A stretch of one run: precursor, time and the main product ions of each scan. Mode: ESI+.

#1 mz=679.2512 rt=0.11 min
337.104 <46> 338.107 <9> 339.107 <7> 365.135 <100> 366.142 <18> 367.141 <5>

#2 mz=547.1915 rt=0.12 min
233.082 <11> 337.104 <100> 338.108 <26> 339.103 <4>

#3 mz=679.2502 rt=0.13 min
337.103 <54> 338.106 <9> 365.135 <100> 366.138 <19> 367.139 <3>

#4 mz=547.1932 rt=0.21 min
233.075 <11> 337.103 <100> 338.108 <23> 339.114 <3>

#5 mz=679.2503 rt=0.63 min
243.095 <3> 337.104 <63> 338.113 <7> 339.114 <2> 365.136 <100> 366.141 <13> 367.147 <2>

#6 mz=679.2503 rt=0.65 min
163.075 <4> 337.104 <46> 338.109 <10> 365.135 <100> 365.204 <2> 366.139 <18> 367.138 <5>

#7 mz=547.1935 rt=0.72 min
233.077 <13> 337.103 <100> 338.106 <21> 339.120 <3>

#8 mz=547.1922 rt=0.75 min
233.078 <14> 337.103 <100> 338.106 <16> 339.112 <3>

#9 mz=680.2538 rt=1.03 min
150.059 <1> 214.873 <1> 308.862 <2> 330.086 <1> 337.103 <52> 337.186 <2> 338.106 <9> 339.108 <2>
365.134 <100> 366.137 <27> 367.140 <5> 401.113 <1> 422.117 <1> 432.801 <1> 461.412 <1> 465.025 <1>
498.797 <2> 522.687 <1> 570.984 <1> 574.755 <2> 610.814 <2> 641.975 <1>

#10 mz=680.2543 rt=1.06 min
181.084 <1> 222.077 <1> 222.878 <1> 243.100 <1> 262.115 <2> 262.894 <1> 336.966 <1> 337.102 <45>
338.064 <1> 338.108 <9> 365.135 <100> 366.140 <20> 366.273 <1> 367.143 <4> 368.141 <2> 374.012 <1>
381.259 <1> 500.062 <2> 516.988 <2> 524.718 <1> 589.061 <1>

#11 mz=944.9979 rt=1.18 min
337.105 <100> 407.054 <35> 484.027 <39> 581.895 <56> 706.741 <32> 945.005 <74>

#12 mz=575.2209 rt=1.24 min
164.923 <7> 217.039 <8> 233.074 <15> 261.108 <22> 261.136 <10> 262.107 <6> 262.222 <11> 292.953 <6>
319.013 <9> 337.104 <85> 338.105 <13> 365.130 <100> 366.139 <27> 396.033 <12> 402.954 <6> 422.971 <7>
429.926 <8> 434.987 <6> 440.248 <6> 447.252 <7> 457.071 <6> 480.439 <8>

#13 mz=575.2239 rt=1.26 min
163.090 <6> 199.052 <6> 233.078 <5> 234.079 <6> 234.914 <5> 259.075 <8> 261.108 <35> 262.104 <5>
337.103 <75> 338.109 <17> 356.218 <5> 365.133 <100> 366.137 <28> 379.992 <6> 385.128 <5> 407.948 <7>
414.260 <5> 418.145 <6> 420.780 <8> 490.950 <5> 528.179 <5> 548.905 <5>

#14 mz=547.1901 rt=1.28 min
149.057 <2> 233.076 <18> 234.085 <3> 262.158 <2> 314.944 <3> 320.975 <2> 323.978 <2> 329.078 <3>
334.862 <3> 337.103 <100> 338.103 <25> 338.267 <2> 365.020 <3> 370.926 <2> 397.176 <3> 407.036 <2>
411.976 <2> 420.980 <2> 421.085 <2> 502.781 <2> 522.922 <3> 531.113 <3>

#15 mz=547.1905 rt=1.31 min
142.938 <3> 157.099 <3> 201.073 <3> 225.056 <3> 233.078 <22> 252.074 <3> 294.979 <4> 305.097 <4>
337.104 <100> 338.109 <28> 339.107 <3> 354.839 <2> 355.105 <3> 364.896 <3> 374.784 <2> 388.753 <4>
413.068 <3> 427.948 <3> 442.925 <3> 461.971 <3> 474.835 <3> 501.858 <3>

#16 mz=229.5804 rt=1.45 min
77.036 <8> 97.992 <8> 105.034 <100> 106.040 <10> 111.033 <8> 111.067 <8> 123.076 <8> 149.059 <27>
150.064 <16> 151.032 <10> 154.897 <7> 154.929 <8> 156.912 <8> 159.084 <8> 179.009 <14> 189.010 <8>
193.911 <10> 200.046 <8> 201.078 <9> 209.070 <8> 215.021 <24> 224.071 <8>

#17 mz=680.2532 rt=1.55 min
149.060 <2> 167.083 <1> 233.076 <2> 337.103 <49> 337.212 <1> 338.107 <10> 365.085 <1> 365.135 <100>
365.279 <2> 366.137 <23> 366.191 <1> 367.143 <3> 367.179 <1> 368.141 <2> 383.121 <1> 391.035 <1>
433.053 <1> 451.985 <2> 475.103 <1> 490.060 <1> 498.391 <2> 617.810 <1>

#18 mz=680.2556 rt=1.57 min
207.059 <1> 213.102 <1> 233.080 <1> 263.797 <1> 267.130 <1> 337.105 <44> 338.109 <6> 339.099 <1>
365.134 <100> 366.086 <1> 366.139 <18> 367.140 <3> 367.333 <1> 368.151 <1> 394.821 <1> 454.872 <1>
471.784 <1> 475.694 <1> 480.966 <2> 532.612 <1> 556.468 <2> 567.857 <1>

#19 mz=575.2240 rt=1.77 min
222.876 <4> 233.074 <16> 234.084 <6> 243.093 <6> 261.110 <34> 262.110 <5> 274.996 <6> 286.125 <5>
303.008 <4> 334.253 <5> 337.101 <77> 338.109 <22> 341.028 <5> 365.132 <100> 366.136 <12> 373.076 <5>
376.898 <5> 437.751 <5> 451.347 <5> 453.059 <5> 458.991 <6> 524.479 <5>

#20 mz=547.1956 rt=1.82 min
105.030 <3> 232.931 <2> 233.076 <14> 234.093 <3> 234.915 <2> 236.968 <4> 251.084 <4> 270.922 <2>
282.072 <2> 296.998 <3> 337.103 <100> 337.231 <3> 338.104 <18> 339.033 <3> 366.098 <2> 407.049 <2>
421.897 <3> 432.850 <3> 435.077 <2> 438.983 <3> 482.952 <3> 530.735 <2>

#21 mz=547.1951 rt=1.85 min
163.076 <2> 165.078 <3> 222.890 <2> 233.074 <14> 234.083 <2> 263.107 <2> 285.032 <3> 302.832 <2>
321.173 <3> 337.105 <100> 338.106 <13> 339.105 <2> 344.409 <2> 392.946 <2> 396.264 <3> 399.078 <2>
414.791 <2> 418.094 <2> 430.859 <2> 450.943 <2>

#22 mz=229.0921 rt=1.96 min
105.033 <100> 106.069 <8> 107.059 <7> 115.977 <11> 126.097 <9> 147.053 <8> 149.058 <60> 150.065 <8>
160.991 <15> 171.014 <9> 177.101 <16> 179.001 <26> 179.991 <11> 184.005 <10> 189.043 <7> 189.078 <10>
197.007 <23> 198.015 <9> 202.014 <17> 211.048 <11> 212.917 <8> 215.021 <33>

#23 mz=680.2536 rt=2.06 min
243.102 <2> 253.957 <2> 259.900 <2> 272.063 <2> 298.942 <1> 337.103 <61> 338.107 <10> 338.208 <2>
339.108 <3> 342.206 <2> 345.980 <3> 365.134 <100> 366.141 <22> 367.139 <5> 373.083 <2> 524.948 <1>
613.767 <2> 632.831 <2>

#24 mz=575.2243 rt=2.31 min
141.977 <8> 214.955 <7> 251.076 <5> 253.943 <5> 258.114 <7> 261.107 <29> 262.111 <6> 262.245 <5>
280.121 <5> 315.039 <5> 337.103 <100> 338.103 <16> 339.096 <6> 365.136 <70> 366.145 <18> 370.819 <6>
374.033 <8> 374.958 <5> 398.392 <5> 417.004 <7> 482.019 <5> 515.341 <8>

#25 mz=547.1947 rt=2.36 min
97.098 <2> 215.020 <5> 233.077 <15> 234.086 <2> 243.098 <3> 272.093 <2> 319.216 <2> 325.108 <3>
337.103 <100> 337.320 <3> 338.108 <27> 339.115 <3> 344.854 <2> 365.033 <2> 385.455 <2> 396.990 <3>
407.050 <2> 409.065 <2> 410.954 <2> 482.960 <2> 498.893 <2> 528.755 <2>

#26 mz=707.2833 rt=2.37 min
183.104 <15> 233.071 <10> 290.842 <6> 336.853 <10> 337.110 <14> 363.165 <6> 365.133 <100> 365.228 <7>
365.864 <6> 366.136 <24> 367.124 <7> 401.929 <9> 402.109 <7> 430.743 <7> 440.123 <5> 469.051 <6>
472.798 <12> 478.927 <5> 491.805 <7> 554.909 <5> 634.766 <7> 646.951 <6>

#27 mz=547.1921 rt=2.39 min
105.034 <4> 164.916 <3> 179.001 <2> 233.078 <15> 234.084 <3> 250.950 <4> 254.968 <3> 279.152 <3>
300.833 <4> 303.146 <4> 337.103 <100> 338.109 <31> 339.110 <5> 340.191 <3> 346.963 <4> 349.232 <2>
357.007 <3> 368.915 <3> 396.773 <3> 408.073 <3> 492.246 <2> 503.007 <4>

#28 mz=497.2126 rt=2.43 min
166.917 <6> 178.995 <7> 183.099 <14> 191.021 <9> 217.075 <10> 250.051 <9> 261.105 <15> 325.056 <6>
329.018 <6> 337.104 <100> 338.103 <29> 339.110 <8> 357.026 <6> 362.759 <5> 365.132 <5> 376.058 <13>
379.089 <6> 389.685 <9> 390.853 <6> 422.183 <6> 432.116 <7> 477.066 <6>

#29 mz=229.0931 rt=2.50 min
95.035 <9> 99.043 <17> 105.034 <100> 111.909 <9> 115.998 <8> 121.056 <12> 131.053 <7> 147.051 <11>
149.058 <30> 160.991 <9> 161.991 <8> 179.001 <21> 183.997 <7> 189.015 <7> 191.916 <8> 194.868 <9>
197.012 <28> 199.074 <10> 201.096 <12> 207.047 <7> 215.022 <51> 220.872 <9>

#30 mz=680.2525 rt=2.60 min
277.175 <1> 308.030 <1> 337.054 <2> 337.105 <50> 338.109 <9> 339.111 <2> 351.118 <1> 365.134 <100>
365.276 <1> 366.136 <26> 367.144 <1> 367.175 <1> 492.968 <1> 540.859 <1> 580.281 <1> 620.002 <1>
628.999 <1> 676.659 <1>

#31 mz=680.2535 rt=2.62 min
151.063 <1> 337.105 <40> 337.160 <1> 338.107 <10> 339.103 <1> 365.135 <100> 365.206 <1> 365.239 <2>
365.402 <1> 366.138 <21> 366.281 <1> 367.139 <2> 367.263 <1> 442.441 <1> 464.925 <1> 545.025 <1>
571.941 <1> 652.041 <1>

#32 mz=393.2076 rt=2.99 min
123.041 <8> 124.078 <8> 131.060 <10> 131.084 <8> 155.109 <8> 185.048 <7> 192.041 <9> 194.066 <9>
198.015 <8> 215.022 <16> 225.041 <8> 249.043 <10> 252.044 <7> 261.004 <8> 283.089 <8> 284.077 <11>
317.010 <10> 333.086 <9> 357.050 <7> 366.789 <9> 383.084 <7> 393.209 <100>

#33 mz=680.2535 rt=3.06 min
243.098 <1> 337.103 <51> 338.108 <9> 339.112 <2> 365.135 <100> 366.138 <27> 367.143 <4>

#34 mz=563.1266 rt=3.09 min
152.042 <4> 179.021 <4> 201.003 <4> 207.018 <6> 221.071 <4> 237.036 <4> 249.106 <7> 251.124 <100>
252.128 <14> 286.030 <4> 313.068 <5> 331.020 <3> 333.043 <3> 337.103 <24> 351.058 <4> 365.135 <17>
366.141 <4> 385.083 <6> 403.090 <4> 413.085 <5> 486.014 <4> 517.126 <9>

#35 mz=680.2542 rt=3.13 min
163.071 <1> 243.091 <1> 337.103 <58> 337.231 <2> 338.107 <12> 339.103 <2> 365.135 <100> 366.138 <24>
367.139 <5> 368.145 <1> 469.049 <1>

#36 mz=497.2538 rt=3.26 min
91.052 <7> 101.061 <9> 161.994 <8> 181.055 <9> 211.972 <9> 215.017 <7> 231.074 <8> 244.091 <7>
251.085 <9> 261.108 <14> 262.103 <11> 267.121 <9> 271.045 <9> 281.122 <10> 344.068 <7> 349.134 <9>
375.072 <10> 413.055 <11> 479.245 <54> 480.251 <8> 481.255 <13> 497.258 <100>

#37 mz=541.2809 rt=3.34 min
167.082 <6> 197.050 <15> 233.067 <11> 235.088 <12> 258.085 <7> 273.028 <8> 283.147 <7> 294.009 <10>
295.070 <6> 327.127 <6> 329.083 <8> 337.099 <18> 338.122 <12> 370.970 <7> 395.476 <7> 413.107 <7>
481.258 <13> 523.123 <6> 523.270 <46> 524.272 <8> 538.280 <7> 541.281 <100>

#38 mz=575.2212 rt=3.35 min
182.051 <4> 209.089 <4> 233.077 <9> 261.103 <7> 262.116 <10> 263.120 <5> 272.988 <4> 336.176 <6>
337.103 <74> 338.104 <11> 349.194 <4> 356.075 <4> 365.131 <100> 366.138 <20> 367.130 <6> 384.822 <5>
401.009 <4> 405.117 <4> 405.281 <4> 411.060 <4> 415.115 <4> 557.667 <4>

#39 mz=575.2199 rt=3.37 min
87.044 <5> 98.070 <8> 142.937 <9> 149.059 <7> 169.087 <5> 200.033 <6> 214.009 <5> 233.069 <10>
261.109 <46> 337.103 <95> 338.105 <38> 340.986 <5> 363.094 <6> 365.135 <100> 366.139 <36> 371.078 <8>
397.126 <5> 414.962 <6> 443.462 <5> 462.545 <5> 531.133 <6> 558.243 <6>

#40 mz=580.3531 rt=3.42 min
167.070 <17> 181.053 <5> 207.098 <9> 209.086 <6> 229.047 <5> 239.123 <6> 265.139 <29> 266.143 <11>
267.124 <7> 267.156 <30> 274.983 <5> 276.142 <5> 289.071 <5> 293.075 <5> 337.104 <100> 338.103 <19>
365.130 <6> 366.139 <5> 397.064 <6> 425.487 <6> 483.124 <7> 573.064 <5>

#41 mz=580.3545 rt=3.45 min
167.073 <9> 173.060 <4> 188.074 <4> 207.104 <3> 233.076 <4> 249.070 <4> 265.105 <4> 265.143 <18>
267.155 <46> 268.158 <10> 269.129 <5> 337.103 <100> 338.107 <15> 350.059 <4> 357.119 <4> 365.133 <12>
373.054 <4> 388.148 <5> 399.120 <3> 400.056 <4> 459.936 <3> 578.299 <3>

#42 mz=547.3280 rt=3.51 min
89.058 <4> 105.039 <3> 133.086 <6> 135.078 <3> 137.074 <2> 199.061 <3> 233.079 <13> 239.147 <2>
261.019 <2> 261.129 <2> 264.975 <2> 284.071 <2> 293.135 <2> 307.109 <2> 329.055 <2> 337.104 <100>
337.171 <2> 338.107 <23> 339.109 <4> 365.132 <3> 431.190 <2> 545.190 <3>

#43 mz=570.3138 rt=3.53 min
99.042 <3> 112.097 <4> 165.097 <4> 217.076 <6> 219.101 <5> 233.071 <6> 233.107 <4> 249.110 <41>
250.112 <10> 283.144 <4> 299.093 <3> 328.055 <3> 337.103 <6> 339.118 <3> 347.094 <3> 365.141 <3>
367.211 <4> 376.027 <3> 415.126 <4> 418.117 <3> 444.178 <3> 570.318 <100>

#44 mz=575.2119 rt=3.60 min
227.160 <3> 233.080 <6> 243.096 <3> 249.113 <6> 250.115 <4> 253.113 <3> 261.112 <12> 262.112 <5>
267.159 <3> 294.120 <3> 329.125 <3> 337.104 <29> 338.102 <6> 347.070 <3> 355.064 <3> 361.118 <4>
365.135 <35> 440.156 <3> 443.162 <3> 506.248 <3> 560.179 <3> 575.209 <100>

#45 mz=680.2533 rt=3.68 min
337.102 <50> 338.105 <8> 339.117 <2> 365.134 <100> 366.137 <20> 367.143 <4>

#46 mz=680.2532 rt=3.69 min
181.044 <1> 243.098 <1> 337.103 <45> 338.107 <7> 339.110 <2> 365.134 <100> 366.138 <22> 367.143 <3>

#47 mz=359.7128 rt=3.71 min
89.060 <10> 98.977 <5> 105.033 <71> 106.039 <8> 133.088 <12> 160.989 <7> 163.074 <100> 163.141 <5>
164.068 <5> 179.002 <4> 181.047 <7> 196.084 <8> 215.025 <6> 223.086 <5> 237.087 <4> 238.046 <5>
242.094 <5> 251.074 <5> 265.085 <5> 277.103 <7> 309.076 <4> 342.250 <5>

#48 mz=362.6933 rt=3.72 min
105.033 <90> 106.035 <18> 133.094 <8> 149.024 <6> 152.086 <6> 155.020 <7> 163.074 <100> 164.076 <22>
167.071 <13> 180.075 <6> 181.043 <6> 215.023 <15> 229.075 <9> 233.048 <7> 241.084 <9> 243.100 <11>
245.052 <7> 255.097 <7> 256.055 <6> 277.067 <6> 285.109 <6> 325.098 <7>

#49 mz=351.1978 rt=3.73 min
85.099 <14> 111.081 <16> 114.039 <14> 127.117 <14> 144.074 <18> 160.042 <100> 160.993 <15> 185.047 <14>
191.081 <14> 192.085 <18> 197.011 <27> 215.026 <31> 235.096 <14> 244.128 <14> 247.028 <14> 247.088 <15>
251.130 <18> 265.091 <15> 265.135 <15> 331.212 <15> 349.154 <14> 349.179 <26>

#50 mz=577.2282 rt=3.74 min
149.057 <6> 233.076 <12> 235.129 <5> 239.076 <4> 243.095 <9> 261.108 <26> 262.112 <7> 263.125 <7>
265.141 <49> 266.143 <5> 267.156 <21> 278.110 <4> 287.065 <4> 337.104 <100> 338.109 <17> 365.135 <85>
366.137 <27> 409.141 <6> 437.260 <5> 459.068 <4> 515.197 <4> 577.227 <35>

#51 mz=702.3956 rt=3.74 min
163.075 <49> 183.157 <21> 233.063 <19> 260.057 <22> 275.168 <23> 297.146 <22> 301.018 <19> 342.861 <19>
351.184 <32> 362.123 <20> 365.131 <60> 384.128 <23> 389.045 <22> 410.151 <21> 417.091 <22> 436.673 <24>
460.498 <24> 557.749 <22> 566.237 <25> 607.148 <23> 684.173 <22> 702.396 <100>

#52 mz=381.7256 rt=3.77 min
87.045 <61> 89.071 <41> 133.084 <97> 149.058 <100> 177.113 <80> 196.086 <59> 197.015 <37> 199.090 <53>
217.071 <53> 218.096 <43> 225.055 <37> 231.079 <37> 251.073 <38> 262.121 <35> 270.187 <35> 277.095 <45>
291.078 <35> 321.126 <53> 336.032 <38> 364.118 <37> 365.146 <71> 379.213 <35>

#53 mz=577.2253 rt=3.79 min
112.119 <4> 149.058 <5> 151.036 <6> 166.021 <3> 233.080 <5> 243.098 <5> 261.110 <23> 262.111 <5>
263.130 <8> 265.140 <79> 267.155 <6> 307.156 <6> 321.876 <4> 337.104 <100> 338.109 <14> 365.134 <49>
366.135 <8> 369.090 <4> 438.062 <3> 449.160 <5> 497.883 <4> 577.219 <61>

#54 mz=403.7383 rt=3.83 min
89.061 <61> 105.034 <31> 133.085 <100> 149.060 <23> 163.075 <30> 174.079 <23> 177.112 <48> 181.048 <21>
217.078 <21> 233.078 <25> 237.030 <24> 263.108 <22> 265.044 <24> 272.148 <33> 279.103 <24> 300.094 <22>
316.081 <24> 330.109 <39> 337.108 <23> 337.164 <22> 352.134 <26> 383.149 <28>

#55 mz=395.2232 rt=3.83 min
87.046 <30> 102.075 <26> 111.087 <25> 121.103 <27> 133.061 <35> 133.084 <94> 161.044 <25> 166.086 <27>
167.070 <49> 177.111 <37> 188.097 <28> 192.075 <35> 197.013 <36> 215.024 <37> 221.145 <31> 261.123 <49>
263.114 <34> 283.120 <26> 305.141 <28> 314.152 <35> 335.145 <26> 393.183 <100>

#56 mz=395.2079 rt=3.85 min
105.033 <27> 115.074 <28> 123.047 <33> 137.063 <32> 154.082 <26> 185.106 <34> 185.958 <37> 186.062 <27>
190.988 <29> 197.053 <26> 199.044 <46> 215.021 <100> 215.058 <30> 227.121 <30> 245.070 <35> 247.088 <28>
263.125 <26> 276.125 <32> 303.078 <35> 313.128 <26> 315.940 <26> 339.210 <28>

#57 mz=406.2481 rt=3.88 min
89.060 <10> 99.044 <4> 109.068 <6> 129.018 <5> 133.085 <10> 137.097 <4> 183.061 <5> 194.051 <6>
198.105 <6> 215.024 <8> 227.063 <6> 232.049 <6> 245.159 <5> 256.075 <5> 272.149 <100> 273.150 <38>
281.947 <5> 328.052 <6> 337.071 <5> 353.120 <4> 356.123 <7> 404.198 <6>

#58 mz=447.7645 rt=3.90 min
89.058 <59> 105.033 <38> 133.085 <98> 144.075 <66> 166.090 <24> 177.114 <100> 187.094 <30> 207.059 <23>
218.103 <32> 233.075 <57> 247.093 <27> 254.068 <26> 283.174 <34> 290.049 <24> 297.148 <29> 325.024 <27>
343.191 <24> 360.227 <26> 391.188 <27> 425.232 <33> 445.188 <48> 445.223 <43>

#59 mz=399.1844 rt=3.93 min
175.067 <3> 191.075 <4> 192.080 <6> 193.071 <22> 194.076 <4> 195.077 <4> 203.109 <3> 211.088 <39>
212.092 <4> 215.023 <3> 227.067 <3> 229.092 <100> 230.093 <17> 231.089 <12> 245.072 <4> 247.102 <73>
248.101 <19> 249.098 <6> 381.174 <14> 382.174 <3> 383.176 <2> 399.181 <15>

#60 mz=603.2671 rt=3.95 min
227.056 <10> 245.068 <25> 246.070 <4> 248.106 <2> 261.105 <6> 263.078 <80> 264.083 <8> 265.142 <2>
281.089 <14> 282.089 <3> 293.142 <2> 337.105 <4> 338.109 <2> 365.133 <12> 366.136 <4> 399.179 <4>
415.161 <100> 416.167 <20> 417.157 <3> 433.173 <10> 434.179 <3> 569.202 <2>

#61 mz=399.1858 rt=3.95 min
149.065 <4> 173.064 <3> 191.076 <9> 192.076 <5> 193.068 <23> 195.069 <3> 203.113 <6> 209.051 <4>
211.086 <42> 212.087 <7> 213.074 <8> 229.091 <100> 230.093 <16> 231.087 <13> 245.069 <10> 247.102 <67>
248.109 <10> 249.107 <12> 263.080 <8> 381.179 <11> 382.173 <4> 399.183 <10>

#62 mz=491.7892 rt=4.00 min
89.058 <27> 102.068 <10> 131.073 <9> 133.086 <100> 144.078 <16> 166.089 <41> 175.098 <11> 177.111 <72>
178.120 <10> 210.117 <20> 221.136 <30> 249.115 <13> 260.109 <9> 279.116 <13> 281.129 <17> 283.175 <42>
327.195 <9> 331.169 <14> 337.097 <11> 347.174 <11> 353.219 <10> 435.205 <10>

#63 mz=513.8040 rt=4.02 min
89.060 <47> 131.069 <17> 133.086 <100> 144.084 <15> 155.105 <23> 166.087 <30> 175.100 <25> 177.110 <38>
233.082 <90> 234.077 <31> 254.137 <15> 259.075 <14> 265.157 <24> 283.176 <25> 305.138 <35> 307.096 <21>
307.112 <19> 307.148 <27> 334.083 <17> 349.033 <14> 365.023 <17> 419.221 <14>

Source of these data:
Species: Homo sapiens
MS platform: maXis
Study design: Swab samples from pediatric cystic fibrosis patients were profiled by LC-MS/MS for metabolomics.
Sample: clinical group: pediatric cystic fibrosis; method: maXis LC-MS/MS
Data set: Pediatric CF samples
